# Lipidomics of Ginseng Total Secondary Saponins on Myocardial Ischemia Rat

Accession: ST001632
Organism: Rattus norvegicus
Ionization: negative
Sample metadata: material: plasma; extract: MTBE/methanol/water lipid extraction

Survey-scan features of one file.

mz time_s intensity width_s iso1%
427.830 780 4.3e4 6 57
845.631 780 3.8e4 8 75
427.835 780 1.2e4 5 39
414.822 780 1.2e4 7 42
884.640 781 2.4e4 9 62
897.632 781 2.4e4 7 53
872.651 781 2.2e4 7 48
885.550 782 1.1e4 17 -
819.616 782 1.1e4 9 56
878.592 783 9.4e3 17 64
744.555 784 4.2e4 6 46
761.518 784 2.2e4 28 -
820.607 784 1.7e4 6 57
910.655 784 1.4e4 5 44
826.559 785 7.0e4 17 43
853.577 785 2.9e4 17 -
846.622 786 3.5e4 6 54
802.561 786 2.1e4 19 54
804.591 786 1.8e4 11 45
875.687 788 3.6e4 5 52
792.613 788 1.3e4 5 55
817.644 789 7.9e4 6 49
868.645 789 3.6e4 5 57
894.660 789 2.2e4 5 53
885.631 789 1.2e4 5 42
869.676 790 2.5e4 8 53
920.676 790 2.1e4 5 72
872.639 790 1.1e4 8 47
843.659 791 5.4e5 6 50
911.648 791 4.7e4 6 53
833.631 791 3.3e4 6 56
860.651 791 2.4e4 6 45
421.830 791 1.9e4 6 49
901.619 791 1.1e4 6 45
872.684 792 2.2e4 5 52
806.607 793 1.3e4 5 42
834.623 794 1.7e5 4 47
860.639 794 8.4e4 5 46
778.576 794 4.9e4 5 52
902.610 794 1.5e4 4 75
